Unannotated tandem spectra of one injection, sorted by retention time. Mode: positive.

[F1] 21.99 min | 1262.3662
- VS 60-100%: 1174.8829
- S 25-60%: 1099.7911
- M 5-25%: 878.7996 / 943.7532 / 971.2295 / 1010.7930 / 1175.8513 / 1177.8400 / 1204.7570 / 1227.7847

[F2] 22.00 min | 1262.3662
- VS 60-100%: 1173.8998
- M 5-25%: 1047.6272 / 1085.9688 / 1100.0258 / 1146.9292 / 1177.2980 / 1223.0945 / 1224.6013 / 1243.9020 / 1244.7395

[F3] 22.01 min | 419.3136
- VS 60-100%: 127.0055 / 275.0156
- S 25-60%: 148.9119 / 293.0598
- W 0-5%: 273.1039

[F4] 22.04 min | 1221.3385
- VS 60-100%: 355.0448 / 1186.0894
- S 25-60%: 342.0586 / 429.1364 / 503.1239 / 1184.4644
- M 5-25%: 281.0956 / 325.0930 / 341.1235 / 430.0419

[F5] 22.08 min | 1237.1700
- VS 60-100%: 1131.0328 / 1188.9357
- S 25-60%: 1100.9041 / 1115.0029 / 1203.0885
- M 5-25%: 1026.9666 / 1113.0765 / 1189.5962 / 1205.0293 / 1221.1223

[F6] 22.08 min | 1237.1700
- VS 60-100%: 1130.1144 / 1188.0347
- S 25-60%: 1099.9269 / 1114.0463 / 1202.1176 / 1219.8964
- M 5-25%: 1025.7408 / 1113.4083 / 1187.3973 / 1203.9886

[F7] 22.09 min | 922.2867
- VS 60-100%: 355.0689
- S 25-60%: 266.9984 / 281.0506 / 285.0092 / 341.0169
- M 5-25%: 223.0634 / 237.0794 / 299.0611 / 359.0276 / 429.0876

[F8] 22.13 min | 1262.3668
- VS 60-100%: 1178.6207 / 1244.8596
- S 25-60%: 737.6808 / 1101.0393 / 1120.6761 / 1223.7430 / 1227.6243
- M 5-25%: 1175.0542 / 1203.6652 / 1246.6198

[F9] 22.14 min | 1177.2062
- VS 60-100%: 1040.9084 / 1128.8884 / 1161.0159
- S 25-60%: 1054.9857 / 1143.0352
- M 5-25%: 282.0796 / 952.7903 / 966.9621 / 1145.0651 / 1159.8052

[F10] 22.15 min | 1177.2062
- VS 60-100%: 1128.1113
- S 25-60%: 1040.0891 / 1141.9237
- M 5-25%: 965.9443 / 1039.2847 / 1054.0410 / 1127.0757 / 1144.2344 / 1159.3834 / 1160.3107

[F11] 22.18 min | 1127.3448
- VS 60-100%: 935.0632 / 1040.0045 / 1110.7906
- S 25-60%: 1066.4486 / 1068.8442 / 1072.7859
- M 5-25%: 895.5945 / 952.1180 / 1043.1836 / 1085.3197

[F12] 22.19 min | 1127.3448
- VS 60-100%: 1038.9620
- S 25-60%: 964.8916 / 1067.6459 / 1068.5781
- M 5-25%: 1009.8730 / 1042.3884 / 1083.5165 / 1088.7130 / 1108.4545 / 1109.9210

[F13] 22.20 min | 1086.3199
- VS 60-100%: 1053.8187 / 1069.9657
- S 25-60%: 355.0328 / 429.0161 / 1038.1316
- M 5-25%: 356.0715 / 430.0816 / 502.9307 / 966.0637 / 1052.0449

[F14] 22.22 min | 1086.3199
- VS 60-100%: 1052.8898 / 1068.9636
- S 25-60%: 354.9697
- M 5-25%: 428.9001 / 502.9896 / 964.8510 / 982.0015 / 1036.9042 / 1051.1564 / 1068.3165

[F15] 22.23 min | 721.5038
- VS 60-100%: 173.0675 / 187.0503 / 213.1797 / 226.1002 / 410.3934 / 480.4349 / 494.8657 / 548.2858 / 682.5035

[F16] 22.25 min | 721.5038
- VS 60-100%: 636.3231 / 663.4156 / 685.5128 / 703.4224 / 704.5308
- S 25-60%: 661.5110 / 702.5474
- M 5-25%: 606.1202 / 637.1129 / 664.2072

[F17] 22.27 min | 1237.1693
- VS 60-100%: 1189.1005 / 1220.9841
- S 25-60%: 1101.0226 / 1114.9652 / 1203.0001 / 1204.9528
- M 5-25%: 1012.8661 / 1027.0063 / 1100.1744 / 1188.3579

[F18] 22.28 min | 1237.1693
- VS 60-100%: 1099.8204 / 1187.9135 / 1201.9353
- S 25-60%: 1114.1516 / 1204.1014 / 1220.1464
- M 5-25%: 1025.9233 / 1188.5828 / 1203.4453 / 1219.4779

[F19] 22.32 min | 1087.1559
- VS 60-100%: 1055.9926 / 1071.9808
- M 5-25%: 967.2164 / 968.0571
- W 0-5%: 1053.2357 / 1054.6248 / 1072.8672

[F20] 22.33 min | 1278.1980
- VS 60-100%: 1261.1735
- S 25-60%: 1130.0399 / 1189.9983 / 1194.3391 / 1222.1461 / 1243.4147 / 1261.8907
- M 5-25%: 1142.9149 / 1189.0535 / 1220.9673

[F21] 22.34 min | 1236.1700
- VS 60-100%: 1098.8363 / 1186.9225 / 1202.9664
- S 25-60%: 1113.0118 / 1201.1522 / 1218.9937
- M 5-25%: 1011.0079 / 1024.9039 / 1200.5460 / 1217.5189

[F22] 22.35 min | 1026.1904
- VS 60-100%: 728.9203
- S 25-60%: 147.0652 / 149.0443 / 221.0840 / 400.9828 / 460.9517 / 534.9682 / 594.9362 / 654.9022 / 742.9678

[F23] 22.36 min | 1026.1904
- VS 60-100%: 992.8976
- S 25-60%: 904.8929
- M 5-25%: 1008.9404
- W 0-5%: 816.9229 / 830.9290 / 993.6555

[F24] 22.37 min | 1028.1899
- VS 60-100%: 995.0756
- S 25-60%: 907.0270
- M 5-25%: 993.9645 / 1011.0846
- W 0-5%: 819.0114 / 833.0189 / 906.1345 / 1010.4535

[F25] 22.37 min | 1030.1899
- VS 60-100%: 996.9148
- M 5-25%: 907.9178 / 909.0028 / 1012.9434
- W 0-5%: 906.9965 / 923.0756

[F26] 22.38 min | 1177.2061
- VS 60-100%: 1128.8951 / 1142.8947
- S 25-60%: 1040.9209 / 1160.9958
- M 5-25%: 966.9392 / 1040.0865 / 1054.9799 / 1144.9777 / 1160.0764
- W 0-5%: 1054.2501

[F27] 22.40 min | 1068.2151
- VS 60-100%: 907.1699 / 980.9821 / 983.8550 / 1031.2953 / 1033.5186
- S 25-60%: 987.2678 / 1010.8091 / 1016.2592 / 1050.5526 / 1051.4862

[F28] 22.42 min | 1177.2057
- VS 60-100%: 1127.9719 / 1142.2155
- S 25-60%: 1040.1642 / 1141.5233 / 1159.9976
- M 5-25%: 951.9463 / 966.0261 / 1039.3936 / 1054.1003 / 1144.3081

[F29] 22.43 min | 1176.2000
- VS 60-100%: 1038.9431 / 1127.0906 / 1141.0079
- S 25-60%: 1052.9296 / 1158.9530
- M 5-25%: 950.9082 / 964.9755 / 1126.4587 / 1140.0437 / 1142.9907

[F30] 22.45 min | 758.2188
- VS 60-100%: 281.0506 / 341.0172
- S 25-60%: 147.0654 / 149.0446 / 221.0840 / 299.0610 / 355.0691 / 359.0276 / 415.0358
- M 5-25%: 225.0424

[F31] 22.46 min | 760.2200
- VS 60-100%: 281.0506
- S 25-60%: 147.0653 / 149.0445 / 221.0839 / 282.0513 / 283.0478 / 299.0609 / 341.0170 / 343.0148 / 417.0338

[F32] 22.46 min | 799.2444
- VS 60-100%: 547.5068 / 564.5152 / 741.3581 / 765.6907 / 781.4633
- S 25-60%: 521.1945 / 681.3635 / 699.3809 / 715.8397 / 744.1852

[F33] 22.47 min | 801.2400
- VS 60-100%: 741.4884 / 743.5185
- S 25-60%: 185.1458 / 355.2621 / 547.4637 / 549.4186 / 658.5282 / 682.5993 / 740.5677 / 755.6180

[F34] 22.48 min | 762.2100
- VS 60-100%: 149.0447 / 281.0507 / 283.0479 / 343.0151
- S 25-60%: 147.0654 / 221.0841 / 282.0512 / 301.0587 / 357.0670 / 417.0339

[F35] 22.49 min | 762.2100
- VS 60-100%: 281.0140 / 283.0186 / 505.0615 / 507.0488
- S 25-60%: 282.0421 / 284.0208 / 431.0114 / 432.0598 / 433.0453 / 506.0746

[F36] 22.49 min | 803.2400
- VS 60-100%: 385.3521 / 401.0110 / 685.3726 / 739.4829 / 743.4097 / 767.3062 / 768.1346 / 785.5255 / 786.5713
- S 25-60%: 447.0585

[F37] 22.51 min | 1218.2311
- VS 60-100%: 1113.6064 / 1132.9863
- S 25-60%: 671.1168 / 1075.4302 / 1159.6992 / 1173.0282 / 1182.4270 / 1199.5251
- M 5-25%: 1156.5046 / 1183.7655

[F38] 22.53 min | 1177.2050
- VS 60-100%: 1042.0544 / 1144.1355
- S 25-60%: 1130.0532
- M 5-25%: 953.8958 / 1039.9348 / 1041.1227 / 1056.0885 / 1143.3059 / 1146.0942 / 1161.9087

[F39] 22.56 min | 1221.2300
- VS 60-100%: 1164.0258 / 1174.6365
- S 25-60%: 712.1572 / 814.4138 / 948.6244 / 1177.5311 / 1185.8221
- M 5-25%: 887.5546 / 1103.4052 / 1176.6744

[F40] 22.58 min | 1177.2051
- VS 60-100%: 1143.1567
- S 25-60%: 1041.1155 / 1129.1746
- M 5-25%: 967.0285 / 1040.4424 / 1055.0986 / 1071.1844 / 1128.5265 / 1142.4073 / 1145.2715

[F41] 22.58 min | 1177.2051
- VS 60-100%: 1141.9860
- S 25-60%: 1039.9910 / 1128.0120
- M 5-25%: 951.8465 / 964.8729 / 966.0790 / 1054.0682 / 1070.1007 / 1127.1569 / 1143.9124

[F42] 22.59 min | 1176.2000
- VS 60-100%: 1141.1362
- S 25-60%: 1038.9851 / 1127.0634
- M 5-25%: 951.0101 / 964.9188 / 1053.0365 / 1068.9800 / 1140.1121 / 1143.1412 / 1159.0697

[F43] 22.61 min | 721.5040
- VS 60-100%: 636.3483 / 685.2133
- S 25-60%: 660.8222 / 663.1729 / 665.8443 / 683.3857 / 703.6030 / 704.4561
- M 5-25%: 586.4420 / 702.7896

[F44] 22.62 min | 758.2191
- VS 60-100%: 281.0505 / 341.0170
- S 25-60%: 147.0653 / 149.0445 / 221.0839 / 299.0608 / 355.0689 / 359.0276 / 415.0356
- M 5-25%: 225.0423

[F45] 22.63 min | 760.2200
- VS 60-100%: 149.0445 / 281.0504
- S 25-60%: 147.0652 / 221.0840 / 282.0516 / 283.0479 / 299.0608 / 341.0166 / 343.0154 / 417.0334

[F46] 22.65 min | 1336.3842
- VS 60-100%: 1248.1412
- S 25-60%: 975.9519 / 1278.1210 / 1283.3684 / 1301.0295 / 1318.2964
- M 5-25%: 1230.9728 / 1256.6121 / 1285.5636 / 1299.9139

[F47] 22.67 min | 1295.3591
- VS 60-100%: 1260.2902
- S 25-60%: 503.0626 / 1259.1277
- M 5-25%: 281.0058 / 340.9938 / 355.0838 / 429.1638 / 430.1045 / 446.1246 / 1283.6033

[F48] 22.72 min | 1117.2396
- VS 60-100%: 994.0428
- S 25-60%: 905.9565 / 1010.1177 / 1068.1119
- M 5-25%: 979.9628 / 993.1256 / 1082.0238 / 1084.1740 / 1099.4734 / 1100.2252

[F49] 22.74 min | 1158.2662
- VS 60-100%: 1101.4469
- S 25-60%: 597.1559 / 936.8732 / 1040.6384 / 1112.5404 / 1115.0516 / 1140.7188 / 1141.7856
- M 5-25%: 897.4641 / 993.8791

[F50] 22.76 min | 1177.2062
- VS 60-100%: 1129.1375 / 1161.0630
- S 25-60%: 1143.2126 / 1159.9265
- M 5-25%: 1046.5988 / 1054.2262 / 1093.0532 / 1118.4032 / 1128.4736 / 1145.1056

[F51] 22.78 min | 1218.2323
- VS 60-100%: 1131.0005 / 1202.1652
- S 25-60%: 580.2341 / 907.1549 / 1045.5552 / 1074.7853
- M 5-25%: 1042.5522 / 1129.1201

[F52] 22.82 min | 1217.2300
- VS 60-100%: 1199.6497
- S 25-60%: 1131.1206 / 1132.2729 / 1177.9487 / 1200.9727
- M 5-25%: 499.0977 / 1101.6365 / 1154.8542 / 1157.7092 / 1171.8333

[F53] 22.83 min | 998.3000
- VS 60-100%: 355.0453 / 371.0893 / 372.1057 / 445.1362 / 446.1629
- S 25-60%: 281.0817 / 341.0629 / 357.0691 / 430.0891 / 447.1345

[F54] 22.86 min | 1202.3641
- VS 60-100%: 767.6757 / 1185.2875 / 1185.9218
- S 25-60%: 680.5428 / 1025.8010 / 1085.4427 / 1113.5105 / 1114.1326 / 1121.0997 / 1122.8420

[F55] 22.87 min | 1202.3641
- VS 60-100%: 1184.2638
- S 25-60%: 479.3412 / 891.8922 / 1084.4536 / 1105.9290 / 1111.8156 / 1114.1044 / 1148.7197 / 1153.5671 / 1185.0272

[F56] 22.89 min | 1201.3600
- VS 60-100%: 1142.7406 / 1182.8020 / 1183.8723
- S 25-60%: 1112.8784 / 1141.1029
- M 5-25%: 1024.8981 / 1083.4794 / 1115.9113 / 1165.5227 / 1185.0055

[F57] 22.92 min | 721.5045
- VS 60-100%: 661.4684 / 685.4861 / 703.4595 / 704.5656
- S 25-60%: 636.3310 / 663.5908 / 691.1085 / 702.4495
- M 5-25%: 581.1460 / 637.1339

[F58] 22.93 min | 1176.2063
- VS 60-100%: 1061.8262 / 1147.2573 / 1152.2000 / 1158.3571
- S 25-60%: 1045.3813 / 1059.4542 / 1116.7363 / 1128.0474 / 1141.8232 / 1159.9641

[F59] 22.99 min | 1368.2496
- VS 60-100%: 1311.7729 / 1351.6628
- S 25-60%: 649.4117 / 785.8861 / 1054.6743 / 1141.6141 / 1283.6105 / 1305.1942 / 1308.9442 / 1310.6195

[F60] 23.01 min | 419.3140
- VS 60-100%: 127.0604 / 275.0419
- S 25-60%: 148.9639 / 293.1400
- M 5-25%: 71.0870 / 85.0704
- W 0-5%: 166.8899 / 292.3431 / 401.4547

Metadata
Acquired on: LTQ Velos ETD
Sample: method: LC-MS/MS lipidomics, positive mode; run type: blank
Title: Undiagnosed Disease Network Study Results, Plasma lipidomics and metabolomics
